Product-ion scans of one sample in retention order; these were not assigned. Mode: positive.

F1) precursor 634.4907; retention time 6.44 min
# mz,I
617.429,9999
339.157,4495
337.105,4109
133.088,3411
491.280,3101
340.167,2946
369.195,2791
618.426,2636
337.239,2171
632.405,2171
485.354,2092
632.280,2092
194.106,2015
359.229,2015
372.230,2015
617.016,2015
323.256,1938
120.051,1860
163.108,1860
247.209,1860
213.110,1783
550.816,1783
596.385,1783
621.448,1783
156.079,1706
199.120,1706
229.191,1706
338.109,1706

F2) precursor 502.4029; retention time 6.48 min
# mz,I
485.346,9999
359.207,5571
486.348,3828
407.334,3281
133.087,2057
335.257,1797
360.208,1771
177.108,1354
271.153,1198
209.114,1016
424.364,989
272.153,911
487.349,833
291.233,781
408.338,781
119.095,703
165.088,703
221.143,677
162.994,625
274.225,625
315.180,625
210.116,599
199.900,573
265.176,573
359.274,573
122.066,547
132.093,547
420.160,547

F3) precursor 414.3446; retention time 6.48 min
# mz,I
271.153,9999
397.294,2048
133.087,1732
272.158,1683
165.093,1439
163.080,781
369.159,781
273.166,683
162.986,634
105.069,610
121.064,610
215.931,585
247.213,585
227.124,561
111.118,536
210.123,536
200.013,512
271.075,512
301.183,512
412.222,512
105.032,488
399.303,488
120.053,464
166.105,464
279.223,464
344.889,464
394.222,464
398.297,439

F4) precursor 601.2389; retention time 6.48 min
# mz,I
337.104,9999
593.921,9373
233.080,9060
200.139,8434
494.799,8121
322.195,7495
105.032,7186
133.087,7186
371.234,7186
594.424,7186
335.185,6873
399.227,6873
189.011,6560
211.115,6560
365.278,6560
392.207,6560
396.285,6560
404.268,6560
595.342,6560
599.360,6560
311.171,6247
504.290,6247
597.901,6247
365.140,5934
371.130,5934
599.379,5308
406.277,5000
584.428,4687

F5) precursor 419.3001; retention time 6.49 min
# mz,I
163.075,9999
105.035,2083
391.236,2014
237.181,1666
106.035,1597
182.047,1597
219.122,1597
273.154,1597
212.052,1528
275.162,1528
337.098,1528
221.142,1389
240.145,1389
282.238,1389
295.229,1389
376.196,1389
119.088,1319
272.163,1319
399.120,1319
407.184,1319
417.157,1319
417.264,1042

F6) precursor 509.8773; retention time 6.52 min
# mz,I
429.318,9999
507.368,6410
430.323,6118
498.852,3039
507.873,2270
499.357,2087
501.336,1941
406.247,1538
508.332,1538
431.328,1501
414.764,1355
501.834,1172
507.330,1062
493.332,989
102.068,915
485.151,915
314.801,879
500.850,879
175.108,842
223.148,842
475.289,842
298.169,806
301.953,806
368.244,806
164.115,769
203.152,769
243.152,769
333.186,769

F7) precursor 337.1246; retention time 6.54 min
# mz,I
128.075,9999
179.124,8146
278.231,8146
156.979,7036
319.281,6666
335.255,6293

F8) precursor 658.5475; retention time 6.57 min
# mz,I
641.482,9999
642.489,5335
133.087,4052
656.499,2566
451.319,2365
462.093,2297
350.189,2229
145.104,1823
243.143,1823
529.864,1757
135.115,1689
223.134,1621
317.172,1621
370.067,1621
459.277,1621
548.719,1621
113.127,1554
299.237,1554
316.288,1554
330.737,1486
229.137,1419
329.228,1419
365.137,1419
397.239,1419
499.107,1419
521.277,1419
223.969,1351
271.257,1351

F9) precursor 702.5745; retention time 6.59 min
# mz,I
685.509,9999
221.146,5243
686.511,4391
283.263,4024
580.739,3903
365.133,3659
353.213,3536
370.120,3171
337.102,3049
220.962,2927
371.157,2927
199.128,2806
459.268,2806
133.084,2684
700.531,2684
284.269,2562
164.913,2440
267.174,2440
284.179,2440
327.081,2440
343.137,2440
564.124,2440
642.505,2440
687.962,2440
180.871,2318
241.040,2318
427.231,2318
641.525,2318

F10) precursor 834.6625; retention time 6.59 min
# mz,I
832.585,9999
133.085,9118
817.581,7351
421.342,7058
147.118,6764
191.103,6764
373.259,6764
121.066,6470
245.004,6177
412.065,6177
221.136,5883
831.534,5883
185.055,5589
266.158,5589
280.065,5589
339.153,5589
565.958,5589
659.804,5589
265.160,5296
635.381,4412

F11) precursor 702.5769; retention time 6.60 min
# mz,I
685.501,9999
686.517,5213
177.113,5125
365.130,3843
315.290,2734
605.422,2391
245.100,2308
223.151,2222
403.178,2222
161.112,2136
427.157,2136
98.067,2051
309.203,2051
353.213,2051
688.092,2051
191.097,1965
219.128,1965
284.779,1965
301.208,1965
538.188,1965
670.459,1965
158.124,1880
183.046,1880
447.377,1880
140.054,1794
163.075,1794
217.084,1794
504.777,1794

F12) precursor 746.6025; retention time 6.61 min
# mz,I
729.529,9999
133.092,6971
442.258,6971
315.290,6670
365.134,6363
525.297,6363
117.070,6062
145.101,6062
103.073,5758
221.139,5758
279.104,5758
309.186,5758
332.098,5758
375.205,5758
396.270,5758
498.210,5758
609.316,5758
657.003,5758
713.455,5758
744.539,5758
177.111,5153
731.538,5153
664.324,4849
663.321,4244
547.337,3940
663.374,3940

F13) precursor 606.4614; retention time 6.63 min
# mz,I
200.145,9999
230.152,8270
255.076,7238
577.366,7238
112.084,6892
123.041,6892
337.091,6892
505.787,6892
603.491,6892
181.147,6551
249.188,6551
604.440,6551
604.726,6551
602.491,5859
587.439,5514

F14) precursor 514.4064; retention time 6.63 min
# mz,I
512.415,9999
505.863,1861
495.389,1837
506.361,1778
133.085,1002
508.349,811
508.835,752
497.400,668
496.390,620
506.862,537
414.754,442
301.277,430
257.243,382
339.710,358
124.077,298
307.890,298
406.254,298
111.116,286
175.097,286
113.133,274
161.116,274
194.132,274
205.131,274
417.242,274
509.367,274
295.225,263
329.214,263
217.201,251

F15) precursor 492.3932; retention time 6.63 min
# mz,I
483.850,9999
484.350,4643
392.746,4402
486.831,2487
395.229,2249
486.327,2201
393.252,1866
133.084,1722
327.207,1722
384.239,1579
484.854,1435
485.355,1435
349.267,1244
410.682,1244
210.119,1148
302.973,1148
323.231,1148
454.504,1148
177.116,1100
257.254,1100
285.178,1100
485.848,1100
113.135,1053
267.167,1053
211.054,1005
213.211,1005
290.169,1005
367.741,1005

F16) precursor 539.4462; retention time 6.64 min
# mz,I
133.086,9999
177.112,5048
257.246,4074
301.275,3029
117.091,2424
213.217,2189
221.137,1986
283.176,1817
265.165,1750
169.193,1717
527.882,1515
166.087,1448
243.149,1413
155.096,1380
528.379,1380
371.229,1346
309.199,1246
258.253,1178
296.218,1010
451.367,1010
199.124,943
496.395,943
222.135,909
372.234,909
299.237,875
89.060,842
128.152,842
362.915,842

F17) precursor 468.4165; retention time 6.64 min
# mz,I
451.363,9999
283.175,4072
133.085,3620
452.367,2578
257.245,2126
177.111,2005
221.139,935
362.223,905
265.164,875
453.367,845
301.274,784
213.216,709
258.248,618
284.177,558
195.123,543
336.278,513
127.155,467
239.148,467
453.318,407
136.922,392
141.120,392
351.776,377
462.336,377
287.173,362
362.059,362
265.853,347
418.295,347
441.271,347

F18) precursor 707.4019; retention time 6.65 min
# mz,I
365.134,9999
587.411,9808
337.106,5752
588.417,4717
607.435,4717
703.537,4055
627.461,3866
704.551,3866
183.207,2548
257.814,2452
131.008,2358
227.125,2263
267.834,2263
543.380,2263
133.085,2169
391.141,2169
486.901,2169
491.272,2075
687.517,2075
705.549,2075
227.050,1981
301.933,1981
413.200,1981
430.240,1981
666.855,1981
702.487,1981
139.105,1886
205.061,1886

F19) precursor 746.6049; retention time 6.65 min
# mz,I
649.448,9999
650.454,5766
729.530,4473
221.137,4293
631.434,2942
730.543,2530
177.112,2471
283.174,2177
265.163,2000
663.455,1648
239.090,1353
399.243,1353
171.116,1295
280.088,1295
489.300,1295
272.947,1236
287.193,1236
325.106,1236
649.224,1236
377.323,1176
399.947,1176
554.864,1176
564.365,1176
644.498,1176
183.213,1118
313.279,1118
333.237,1118
483.368,1118

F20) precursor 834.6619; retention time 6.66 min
# mz,I
817.590,9999
133.084,7705
738.490,5000
818.599,3541
831.524,3227
737.500,2915
751.391,2915
283.272,2811
624.634,2811
373.985,2604
179.116,2500
404.888,2394
337.230,2290
546.257,2290
655.979,2290
177.111,2186
455.840,2186
490.312,2186
117.092,2082
181.098,2082
389.095,2082
441.271,2082
225.056,1978
375.729,1978
761.372,1978
816.100,1978
831.851,1978
832.587,1770

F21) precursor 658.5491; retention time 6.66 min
# mz,I
641.488,9999
642.480,4954
341.268,3925
221.137,3269
624.465,3084
183.215,2990
596.215,2896
309.191,2617
441.269,2430
621.959,2430
177.112,2336
643.495,2336
119.088,2243
133.085,2243
348.216,2243
656.483,2243
234.074,2149
459.290,2149
596.395,2149
626.409,2149
140.917,2056
184.893,2056
560.451,2056
131.069,1962
132.107,1962
366.134,1962
440.328,1962
502.007,1962

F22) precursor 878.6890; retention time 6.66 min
# mz,I
861.613,9999
781.521,7870
781.589,6382
406.923,6170
170.030,5529
133.086,5317
447.177,5317
782.536,5105
569.316,4894
265.179,4679
401.228,4467
667.902,4467
858.606,4467
382.978,4255
399.259,4255
559.280,4255
579.173,4255
222.131,4041
253.127,4041
706.846,4041
267.181,3617
783.532,3191
679.417,2979
864.497,2979

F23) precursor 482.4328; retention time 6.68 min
# mz,I
465.379,9999
283.174,3149
466.380,2436
177.109,1149
271.260,1127
378.199,920
133.084,873
221.138,804
289.249,713
465.436,666
157.103,644
141.167,621
450.779,575
243.153,552
424.298,552
182.047,529
252.163,529
384.232,529
461.764,529
117.092,506
461.280,506
223.208,483
365.902,483
167.106,460
255.133,460
264.241,460
434.482,460
177.997,437

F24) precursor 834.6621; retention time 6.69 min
# mz,I
737.508,9999
817.588,7891
738.492,3771
818.592,3508
499.336,2894
831.481,2719
739.521,2192
235.141,2104
271.261,2104
694.500,2104
819.598,2104
117.092,2017
231.197,2017
378.761,2017
271.274,1929
427.297,1929
237.120,1842
459.276,1842
514.368,1842
525.338,1842
584.352,1842
757.570,1842
133.083,1754
178.117,1754
272.260,1754
299.320,1754
501.348,1754
795.524,1754

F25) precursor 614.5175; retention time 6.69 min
# mz,I
597.455,9999
337.105,6181
415.252,4322
265.164,3216
598.457,2262
297.246,2212
231.196,1809
177.109,1659
275.258,1507
341.284,1457
599.467,1357
338.105,1307
403.299,1256
344.893,1206
378.320,1156
560.329,1156
315.293,1106
529.882,1106
585.294,1106
133.087,1055
325.300,1055
354.222,1055
360.325,1055
416.269,1055
554.445,1055
288.184,1005
293.068,1005
311.188,1005

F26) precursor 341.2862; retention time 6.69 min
# mz,I
163.075,9999
105.033,3086
145.097,718
160.121,638
129.090,612
325.731,585
193.062,559
251.204,559
183.175,532
339.112,532
184.099,505
301.132,505
164.079,479

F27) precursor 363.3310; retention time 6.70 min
# mz,I
195.123,9999
133.084,8954
163.077,6269
113.133,3730
319.286,3581
177.104,3283
269.999,3283
321.232,3283
107.071,3134
109.064,3134
151.090,3134
337.216,2986
164.079,2837
169.194,2837
177.142,2837
346.253,2837

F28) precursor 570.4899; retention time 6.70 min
# mz,I
553.430,9999
554.435,4905
371.228,3970
297.242,3131
133.088,2710
199.128,2569
221.141,2523
177.117,2055
351.250,1916
555.439,1682
316.291,1542
372.230,1542
509.416,1542
315.282,1495
309.188,1308
283.170,1262
327.196,1262
141.165,1168
568.358,1168
175.950,1075
184.214,1075
568.828,1075
148.120,1028
240.139,1028
267.158,1028
122.106,981
131.070,981
214.124,981

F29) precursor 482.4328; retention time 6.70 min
# mz,I
465.379,9999
283.177,7489
466.384,2895
183.207,2008
435.295,1506
133.085,1467
271.265,1390
315.286,1351
221.145,1235
134.091,1042
232.129,1004
467.388,1004
387.286,965
178.120,926
216.121,926
254.146,888
356.227,888
473.812,888
359.322,850
177.117,810
284.174,810
462.106,810
127.148,772
149.041,772
229.152,772
230.155,772
246.138,772
413.224,772

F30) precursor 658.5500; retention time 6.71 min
# mz,I
641.484,9999
642.482,5524
459.279,3667
183.210,2865
177.110,2411
461.273,1758
451.314,1708
365.146,1658
133.088,1607
271.263,1607
325.201,1508
341.267,1407
416.281,1356
597.457,1306
119.088,1256
99.119,1205
190.117,1205
221.137,1205
469.292,1205
155.094,1156
199.123,1156
269.147,1156
493.390,1156
111.079,1105
232.123,1105
297.884,1105
570.360,1105
121.097,1055

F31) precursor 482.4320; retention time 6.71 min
# mz,I
465.379,9999
283.175,6518
133.089,2423
466.381,2118
177.112,1975
467.378,1446
183.211,1018
315.288,998
284.176,917
271.262,896
239.144,815
377.327,815
221.137,590
468.395,570
480.391,570
188.034,509
432.808,489
265.040,468
279.229,468
200.145,448
214.156,448
399.299,448
163.970,428
444.154,428
178.096,407
199.124,407
222.142,407
321.251,407

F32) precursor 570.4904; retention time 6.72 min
# mz,I
553.429,9999
371.225,7353
554.432,3528
372.229,2402
177.111,2352
221.136,1911
133.084,1716
555.433,1470
338.238,1275
339.146,1275
197.108,1225
153.132,1176
199.125,1176
203.081,1176
227.233,1127
283.167,1127
318.019,1078
327.199,1078
265.169,1029
360.212,1029
315.284,980
370.235,980
561.294,980
184.218,932
261.103,932
469.766,932
483.101,932
566.147,932

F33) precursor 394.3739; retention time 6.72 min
# mz,I
195.122,9999
377.326,4082
133.087,2274
177.113,2087
353.174,1776
378.332,1371
183.211,1215
325.199,1152
151.094,1059
379.332,1028
223.951,779
269.300,748
113.132,716
125.134,685
310.211,685
214.156,654
129.986,623
249.069,623
98.061,592
271.268,592
312.249,592
315.295,592
328.117,592
348.866,592
196.143,561
333.293,498

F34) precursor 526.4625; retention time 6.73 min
# mz,I
509.404,9999
327.200,5683
510.406,5048
328.204,2878
133.086,1579
183.211,1297
221.141,1014
469.338,802
511.414,755
315.287,731
171.108,613
283.171,590
265.173,566
117.092,543
257.185,543
409.309,543
505.304,543
143.108,519
153.124,519
524.841,519
114.065,495
173.161,495
138.087,472
177.113,472
283.268,472
397.239,472
490.400,472
509.465,472

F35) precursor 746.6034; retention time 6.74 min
# mz,I
730.550,9999
133.084,9305
729.540,7223
366.735,3612
741.984,3334
539.365,3196
563.185,3196
177.109,3056
183.218,2918
259.115,2918
230.164,2778
351.209,2778
383.200,2778
431.264,2778
127.150,2640
271.263,2640
291.155,2640
355.237,2640
391.798,2640
395.233,2640
642.681,2640
690.399,2640
547.328,1945
315.284,1806
744.584,1806

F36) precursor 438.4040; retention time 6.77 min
# mz,I
239.149,9999
421.353,7743
422.355,4018
133.085,2561
177.112,1733
240.151,1350
423.359,828
221.141,660
315.292,613
141.160,537
405.333,491
271.258,460
134.084,429
199.127,429
173.132,383
340.204,383
127.155,368
143.087,368
417.267,353
107.082,322
117.094,322
141.113,322
183.209,322
196.127,322
231.191,322
232.180,322
235.931,322
99.117,307

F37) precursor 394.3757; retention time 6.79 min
# mz,I
195.123,9999
377.328,5234
133.084,2226
378.329,1612
177.112,1124
196.126,1009
151.098,478
127.146,385
315.295,323
385.270,291
252.062,260
271.266,250
184.051,239
332.135,229
335.273,229
89.058,218
199.176,218
227.234,218
302.133,218
377.377,218
107.073,208
113.132,208
296.184,208
306.232,208

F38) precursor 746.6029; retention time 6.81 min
# mz,I
729.537,9999
730.545,4138
177.112,2611
353.218,2546
731.544,2546
221.139,1973
441.272,1910
315.285,1655
234.130,1592
560.109,1528
579.796,1528
307.176,1464
738.977,1464
283.266,1400
349.167,1400
453.234,1337
509.418,1337
741.455,1337
744.365,1337
157.084,1273
161.121,1273
341.145,1273
385.442,1273
537.032,1273
547.334,1273
600.661,1273
269.141,1210
271.262,1210

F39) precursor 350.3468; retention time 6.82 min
# mz,I
151.097,9999
333.302,3552
133.087,2436
334.300,983
152.099,713
183.210,444
335.298,377
223.181,350
141.170,323
227.056,310
127.148,296
113.133,283
129.988,283
151.133,283
89.060,256
107.070,256
124.874,256
134.958,256
227.238,202

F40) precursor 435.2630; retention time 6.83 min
# mz,I
239.149,9999
421.353,7646
355.281,2419
177.111,2258
356.280,2258
183.209,1710
195.126,1290
377.330,903
133.088,710
240.156,710
117.094,677
161.133,613
221.141,613
271.257,613
422.360,581
400.340,452
433.194,419
433.294,419

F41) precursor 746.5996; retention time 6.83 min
# mz,I
729.530,9999
283.266,5454
730.547,5064
159.110,3766
279.968,3375
195.123,2987
298.282,2987
355.219,2856
292.834,2727
355.275,2727
397.240,2727
409.164,2727
705.415,2727
707.406,2727
742.004,2727
426.878,2596
433.198,2596
513.354,2596
123.989,2466
322.999,2466
685.503,2466
685.544,2466
744.522,2466
548.349,2337
133.086,2207
743.435,2077
221.144,1947

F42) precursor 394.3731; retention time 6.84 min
# mz,I
195.122,9999
377.323,6479
378.329,2358
177.113,1697
196.130,1131
133.087,1034
353.174,711
151.097,695
127.149,630
134.090,630
195.092,404
107.070,388
198.131,388
165.166,372
125.134,355
140.151,355
112.082,323
149.131,323
273.272,323
333.296,323
143.108,307
178.109,307
207.170,307
227.185,307
227.235,307
301.139,307
271.266,291
183.215,226

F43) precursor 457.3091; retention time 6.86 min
# mz,I
377.326,9999
195.121,5165
378.325,4497
177.111,2007
133.087,1672
395.183,1301
116.083,1003
419.190,967
454.801,967
351.694,929
149.055,892
147.120,855
299.266,855
420.286,818
128.970,781
210.113,781
254.026,781
322.263,781
407.116,781
413.176,781
435.676,781
175.118,743
435.743,743
455.329,743
151.145,706
153.122,706
168.982,706
255.231,706

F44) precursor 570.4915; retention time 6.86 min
# mz,I
553.431,9999
371.227,4115
554.434,3736
177.111,2314
372.235,1273
221.135,1168
133.086,1146
316.295,849
373.233,743
327.198,658
171.124,594
555.441,594
178.128,573
342.662,510
466.411,510
265.160,488
113.133,467
117.090,446
219.130,446
291.216,446
399.208,446
400.313,446
209.158,424
228.244,424
215.178,403
221.278,403
227.155,403
309.189,403

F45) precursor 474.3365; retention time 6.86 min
# mz,I
377.327,9999
378.330,3513
177.110,1660
195.123,1583
133.087,1235
172.001,965
434.304,965
329.217,926
406.190,926
167.108,888
179.135,888
411.161,888
442.814,888
188.100,850
246.113,850
159.118,810
139.110,772
211.106,772
227.952,772
439.336,772
471.306,772
163.075,734
183.213,734
266.184,734
277.131,734
304.238,734
454.382,656

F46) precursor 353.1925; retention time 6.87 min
# mz,I
151.098,9999
331.302,9338
334.308,5000
152.097,3684
197.228,3550
133.085,3156
315.288,2630
224.180,2500
305.241,2500
351.255,2368
351.221,2236

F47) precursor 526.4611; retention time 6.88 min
# mz,I
509.406,9999
327.202,6664
510.409,4375
133.086,2688
177.112,2012
183.210,1542
328.206,1131
309.196,1057
227.233,763
221.139,676
315.291,661
511.412,543
239.148,514
265.165,514
178.120,455
421.347,441
271.261,426
490.373,396
408.316,382
199.038,367
351.131,367
388.257,352
243.155,338
316.292,338
173.129,323
189.156,323
284.179,308
285.175,308

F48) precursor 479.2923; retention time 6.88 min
# mz,I
283.175,9999
399.307,6948
465.377,6606
466.380,2617
177.114,2149
133.085,1838
221.142,1184
315.282,1090
284.181,1028
271.261,872
231.173,779
239.146,779
427.338,748
315.191,716
141.898,685
187.021,685
111.081,654
113.144,654
463.401,654
465.308,654
181.910,623
202.161,623
401.324,623
444.321,623
241.212,592
272.268,592
376.190,561
377.329,529

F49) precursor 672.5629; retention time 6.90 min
# mz,I
173.155,9999
231.196,7111
655.503,6222
289.239,5779
115.109,2333
309.223,2278
656.537,2278
175.130,2055
656.503,2055
174.155,1945
117.090,1889
232.205,1889
307.241,1834
347.282,1834
407.301,1834
302.175,1778
331.197,1611
349.252,1611
365.134,1555
101.092,1445
383.217,1445
634.437,1389
279.200,1333
355.288,1333
389.311,1333
116.086,1278
142.088,1278
166.090,1278

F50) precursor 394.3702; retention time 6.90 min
# mz,I
195.122,9999
377.326,2868
133.086,2097
378.328,1214
151.096,1059
196.125,1016
177.111,971
183.210,662
287.190,618
353.172,618
195.156,596
113.133,530
140.978,464
149.024,464
89.062,442
124.992,442
160.884,442
209.132,442
246.222,442
349.189,442
379.332,375

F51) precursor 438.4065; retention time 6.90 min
# mz,I
239.148,9999
421.353,8544
133.086,2462
422.354,2261
240.152,1959
177.111,1759
151.093,1658
221.139,1482
395.177,980
127.146,929
239.096,804
315.291,678
287.186,628
133.062,578
315.189,553
423.356,553
389.296,528
421.444,528
227.235,503
245.231,503
377.171,503
183.216,477
354.179,477
333.191,402
195.123,377
241.148,377

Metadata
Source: Homo sapiens
Instrument: maXis
Material: skin swab
Dataset: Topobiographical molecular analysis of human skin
